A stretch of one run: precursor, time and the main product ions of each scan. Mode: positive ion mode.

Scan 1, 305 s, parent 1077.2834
514.455	3
514.470	3
638.443	14
638.464	7
639.440	3
675.519	1
697.521	100
698.518	22
700.522	1
714.486	2
782.501	2
782.524	1
966.304	5
1036.371	2
1046.298	4
1077.281	88

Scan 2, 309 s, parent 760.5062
59.063	1
184.073	27
185.076	3
700.493	1
701.559	9
702.560	100
760.507	16

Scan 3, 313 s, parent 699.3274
184.075	100
522.149	37
682.384	86

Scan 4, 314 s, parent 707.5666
184.077	1
494.491	3
518.503	1
524.499	12
648.491	21
707.564	100

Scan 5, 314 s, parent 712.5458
184.073	36
500.484	2
518.490	2
540.471	19
541.477	3
664.465	37
665.472	3
683.017	2
683.536	1
683.565	1
695.506	3
700.498	1
701.555	100
702.564	8
712.545	31

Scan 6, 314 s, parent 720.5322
184.073	4
262.252	1
280.265	1
346.012	1
461.789	2
500.476	7
518.491	9
621.344	3
650.409	1
654.422	1
654.432	1
680.419	1
680.442	1
690.991	6
691.485	2
720.530	100

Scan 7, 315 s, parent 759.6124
184.074	26
701.557	100

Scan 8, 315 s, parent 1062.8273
184.075	12
540.476	2
664.450	8
664.471	13
683.551	5
701.559	93
701.608	5
702.551	6
702.579	2
723.538	71
723.609	2
724.531	9
724.569	6
725.539	5
1059.419	8
1062.819	100

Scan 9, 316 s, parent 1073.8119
540.470	7
664.466	15
665.461	1
723.538	100
724.545	9
1073.809	53

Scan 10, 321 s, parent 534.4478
88.114	85
102.130	4
106.091	2
133.063	1
143.116	1
143.152	13
427.091	2
431.352	7
439.133	20
475.274	4
493.215	30
499.261	16
499.406	2
517.345	8
517.390	4
534.453	100

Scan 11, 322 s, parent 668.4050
159.080	12
175.013	2
215.144	5
231.082	7
253.119	8
271.204	4
287.121	2
307.170	1
483.196	2
539.250	4
539.265	2
595.320	28
623.324	4
623.370	8
651.382	100
668.413	27

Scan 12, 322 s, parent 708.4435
88.114	100
184.073	18
488.474	17
488.497	5
506.484	11
506.503	10
524.484	6
525.495	13
525.515	5
593.509	7
621.344	26
649.493	19
668.438	5
678.995	15
691.333	8
691.358	9

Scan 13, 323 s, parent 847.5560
194.118	2
219.174	10
334.172	3
552.343	23
574.254	5
606.293	2
630.315	2
664.519	2
686.370	3
711.547	3
718.416	5
728.460	2
749.559	3
770.508	21
785.442	2
787.528	23
830.528	21
847.555	100

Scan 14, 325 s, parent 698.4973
119.089	11
129.053	2
135.078	1
184.072	3
385.290	6
413.336	1
515.386	5
515.468	7
519.364	5
639.433	2
639.461	4
653.428	15
653.459	13
695.562	4
698.506	100

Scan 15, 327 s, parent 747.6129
184.073	39
575.505	1
689.555	100

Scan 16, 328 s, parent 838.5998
184.073	12
569.446	1
693.448	1
694.455	3
753.519	18
754.529	1
755.547	5
780.550	100
820.620	2
838.601	24

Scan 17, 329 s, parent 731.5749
125.000	4
184.073	100
185.076	35
729.207	6

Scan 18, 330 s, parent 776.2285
184.074	5
223.064	5
267.000	6
281.051	16
297.084	6
341.019	14
355.070	36
371.102	35
415.036	3
429.088	17
445.120	20
503.107	13
519.137	5
593.455	24
717.445	27
730.538	7
741.195	13
776.232	100

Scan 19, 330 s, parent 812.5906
184.073	13
627.527	2
752.517	2
754.536	100
812.589	34

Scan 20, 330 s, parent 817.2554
59.063	2
179.105	3
184.073	10
219.173	6
470.231	2
688.388	1
730.535	100
800.520	5
817.255	23

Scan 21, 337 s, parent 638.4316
88.113	12
215.144	1
223.050	2
271.207	2
279.116	5
335.181	4
453.125	3
509.179	21
565.247	15
621.307	100
638.433	57

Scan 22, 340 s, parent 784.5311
184.074	79
185.077	11
186.079	9
203.142	4
219.174	100
341.316	4
672.374	4
726.559	10
766.535	6
781.536	3

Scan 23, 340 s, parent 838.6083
184.074	12
578.525	1
780.554	100
838.604	28

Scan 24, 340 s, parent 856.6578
184.073	34
532.279	4
577.515	13
578.519	14
579.525	47
631.392	7
673.482	4
756.554	100
757.531	5
757.563	20
769.547	5
798.557	5
798.581	4
812.519	24
838.641	7
839.552	11
839.686	4
856.665	37

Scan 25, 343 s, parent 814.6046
184.072	14
631.472	1
755.460	1
756.551	100
814.599	21

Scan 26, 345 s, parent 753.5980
184.073	100
185.077	6
525.310	3
542.491	12
543.490	8
619.465	15
620.468	9
666.478	19
667.484	20
703.573	59
704.576	55
705.589	4
725.553	76
726.559	70
727.579	3
743.466	12
744.444	3
744.471	8

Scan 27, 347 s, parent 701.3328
184.073	100

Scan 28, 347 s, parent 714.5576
184.073	33
502.494	2
520.505	2
542.487	21
573.485	16
623.011	1
666.474	41
667.478	5
703.575	100
704.578	8

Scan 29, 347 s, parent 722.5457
184.074	2
264.269	1
280.262	1
346.013	1
444.216	1
462.794	2
502.498	8
520.506	7
652.441	1
663.486	1
682.449	3
693.011	7
693.519	1
722.545	100

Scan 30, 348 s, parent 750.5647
184.073	22
609.489	2
703.574	18
722.562	1
723.044	1
750.556	100

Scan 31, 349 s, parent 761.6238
184.072	26
703.572	100

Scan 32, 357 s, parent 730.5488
86.098	3
125.000	9
166.063	2
184.073	100
185.076	43
529.517	1
653.511	1
712.582	15
728.255	5

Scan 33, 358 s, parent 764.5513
184.073	14
337.274	9
579.536	1
623.503	100
706.536	2

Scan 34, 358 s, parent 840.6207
184.073	12
627.535	1
755.536	1
782.565	100
840.616	21

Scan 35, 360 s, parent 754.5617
146.982	12
549.486	25
571.468	74
695.461	100
752.127	3

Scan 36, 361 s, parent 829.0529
146.980	5
184.073	5
623.503	7
624.507	4
645.483	100
646.486	47
769.471	96
770.479	50
770.563	5
806.567	5
807.564	3
807.589	3
808.568	5
825.914	2
829.048	9

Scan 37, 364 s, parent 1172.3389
184.073	13
729.570	2
732.550	44
733.556	9
754.529	3
755.533	2
770.564	3
780.545	3
782.556	4
783.562	3
804.554	5
806.566	100
807.572	15
808.575	5
828.550	6
829.550	5
830.558	3
1172.330	48

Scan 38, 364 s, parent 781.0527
184.073	38
185.074	4
478.330	6
550.323	6
575.504	5
597.483	14
598.489	7
623.497	5
645.476	4
721.479	12
722.479	10
732.555	20
733.554	16
754.536	19
755.536	16
769.475	5
770.483	4
781.050	100

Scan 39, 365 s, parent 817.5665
184.074	19
185.076	2
627.529	1
628.532	2
634.487	1
645.480	1
717.586	3
755.542	1
758.482	2
758.566	9
759.571	100
784.569	1
804.550	2
805.544	1
806.569	4
809.580	1

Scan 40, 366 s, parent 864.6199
184.073	11
522.527	11
540.535	21
608.314	1
679.546	1
702.587	1
782.561	1
806.572	100
846.630	1
864.627	38

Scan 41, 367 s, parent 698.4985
119.086	16
133.066	1
267.262	1
362.242	1
413.327	4
547.401	5
561.378	4
663.461	1
681.363	1
681.467	100
698.496	41

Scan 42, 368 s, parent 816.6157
184.073	17
758.568	100
782.567	4
783.561	2
816.607	34

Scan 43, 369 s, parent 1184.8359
184.074	12
185.080	2
745.454	1
746.441	4
758.543	3
758.559	10
782.565	74
782.609	10
783.578	28
794.555	3
794.615	3
804.547	100
805.529	12
805.562	34
806.588	3
1184.841	23

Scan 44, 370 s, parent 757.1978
86.104	2
125.004	6
184.075	100
185.076	12
496.326	6

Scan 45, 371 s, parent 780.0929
146.982	4
184.073	52
185.077	7
575.503	10
597.486	46
721.477	61
758.569	59
759.572	100
760.576	49
761.581	3

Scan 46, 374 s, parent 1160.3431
184.074	9
597.473	3
598.489	3
621.478	3
721.468	9
722.481	3
745.464	5
754.533	3
758.567	54
759.567	12
780.548	100
781.549	42
782.565	34
783.572	4
804.548	38
805.549	4
808.578	8
1160.334	75

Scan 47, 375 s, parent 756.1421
125.003	2
184.074	100
185.076	5
753.600	3

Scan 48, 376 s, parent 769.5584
184.073	100
185.078	12
580.534	18
586.483	5
597.478	9
600.504	8
628.521	3
710.475	8
721.476	13
758.567	80
759.576	8

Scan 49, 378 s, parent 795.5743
184.073	22
185.077	2
601.513	3
623.498	12
624.490	2
747.488	16
748.492	2
782.567	2
783.566	2
784.582	100
785.588	16
786.580	3
786.603	2
787.578	2
787.604	1
788.596	2
795.573	42

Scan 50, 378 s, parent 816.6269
184.073	33
630.547	1
631.555	4
675.542	2
758.566	100
784.581	2
808.580	9

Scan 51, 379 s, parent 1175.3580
184.072	16
746.566	13
747.499	4
747.565	11
758.564	37
759.570	7
760.572	5
780.552	16
781.558	11
782.564	25
784.584	100
785.585	54
786.587	17
806.567	28
807.571	32
808.586	30
809.600	4
1175.356	41

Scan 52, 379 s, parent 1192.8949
184.073	14
746.583	4
758.574	18
759.582	10
768.535	2
782.561	8
782.589	4
783.570	10
784.583	100
785.587	30
786.585	4
792.560	2
808.583	26
809.589	17

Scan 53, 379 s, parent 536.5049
236.239	6
250.252	6
250.261	1
256.254	1
256.268	1
262.253	62
264.268	5
280.262	12
488.475	8
500.469	7
500.488	7
500.520	2
503.090	2
518.490	100
536.501	12

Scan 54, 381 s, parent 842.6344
184.073	13
784.581	100
842.629	28

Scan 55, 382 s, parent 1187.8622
184.074	8
623.502	6
624.503	2
747.488	8
748.499	5
772.571	5
773.579	2
784.579	87
785.586	37
786.590	3
806.562	100
807.565	52
808.574	5
809.579	1
1187.855	49

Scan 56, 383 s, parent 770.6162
184.073	2
579.534	15
580.537	21
581.541	100
753.550	10

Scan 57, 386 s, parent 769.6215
184.073	40
185.077	14
186.078	9
579.534	11
580.538	100
626.524	2
628.527	6
731.604	2
732.610	2
752.550	9
753.585	3
754.593	3

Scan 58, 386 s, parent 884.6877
184.073	27
606.541	1
607.551	2
742.570	3
742.598	1
767.585	2
767.631	1
783.585	2
784.583	100
785.551	2
785.582	4
785.613	3
796.582	6
797.585	29
811.609	2
824.559	6
840.515	2
840.560	1

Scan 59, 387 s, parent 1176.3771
184.072	22
734.567	10
753.575	13
754.589	14
758.575	9
766.571	87
767.571	54
768.557	9
768.585	23
773.590	8
784.583	100
785.592	48
786.581	7
788.557	16
806.566	8
808.588	8
809.581	10
810.597	15

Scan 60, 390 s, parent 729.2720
184.074	100

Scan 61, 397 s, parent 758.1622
86.097	1
125.000	3
184.073	100
185.075	6
739.609	1
740.613	2

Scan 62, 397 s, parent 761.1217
86.098	3
125.000	7
166.063	1
184.073	100
185.075	7
496.338	2
758.157	2
759.159	1

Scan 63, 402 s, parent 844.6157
184.073	14
761.584	2
786.599	100

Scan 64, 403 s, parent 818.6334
184.073	90
759.515	6
760.581	100
786.601	9
810.599	16

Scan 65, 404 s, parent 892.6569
184.072	10
526.314	5
568.561	8
627.554	10
792.614	4
809.566	2
810.595	9
832.540	6
833.461	3
834.592	100
834.639	5
834.653	6
874.671	15
892.656	11

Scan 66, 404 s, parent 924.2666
221.082	2
223.065	4
267.000	5
281.049	7
341.021	13
355.069	34
371.099	20
429.084	25
445.113	17
445.141	4
503.100	3
519.140	3
810.590	2
837.610	2
837.633	2
889.207	5
889.236	9
924.268	100

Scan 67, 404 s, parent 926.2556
184.073	20
267.004	11
281.043	12
355.070	26
356.074	26
371.103	16
372.098	16
373.094	10
429.095	21
430.078	12
431.095	20
786.597	27
810.574	18
810.609	55
811.603	100
891.206	27
891.239	17
926.256	90

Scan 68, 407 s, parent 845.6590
184.074	15
185.078	2
786.597	15
787.602	100
810.602	3

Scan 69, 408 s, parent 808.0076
125.001	2
146.983	2
184.073	38
185.075	5
186.079	1
603.516	2
603.553	1
625.518	16
749.505	25
786.600	75
787.603	100
788.605	40

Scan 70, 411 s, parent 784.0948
124.999	2
184.073	100
185.075	7
781.538	3

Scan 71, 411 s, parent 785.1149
125.001	2
184.073	100
185.077	9
186.076	2
600.496	1
604.535	3
760.580	7
761.588	7
782.560	7
782.583	2
783.566	9

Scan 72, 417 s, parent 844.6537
184.073	18
744.586	1
785.543	3
786.597	100

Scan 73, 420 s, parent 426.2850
86.098	8
110.974	5
125.005	9
162.944	4
163.020	4
181.038	13
323.222	10
323.231	14
324.209	6
324.231	14
345.212	100
346.213	75
426.288	59

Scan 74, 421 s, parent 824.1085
124.999	2
146.981	1
184.074	49
185.076	6
528.342	2
629.561	2
630.556	3
651.532	12
652.531	10
765.508	1
775.522	17
775.571	1
776.525	14
812.615	100
813.618	95
814.630	2
824.106	33

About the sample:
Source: Homo sapiens
Study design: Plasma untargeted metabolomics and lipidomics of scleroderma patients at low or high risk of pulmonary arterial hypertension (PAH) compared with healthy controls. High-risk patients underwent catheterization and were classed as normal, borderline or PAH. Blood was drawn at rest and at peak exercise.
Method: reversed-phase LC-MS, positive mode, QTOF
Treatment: peak exercise
Material: plasma
Clinical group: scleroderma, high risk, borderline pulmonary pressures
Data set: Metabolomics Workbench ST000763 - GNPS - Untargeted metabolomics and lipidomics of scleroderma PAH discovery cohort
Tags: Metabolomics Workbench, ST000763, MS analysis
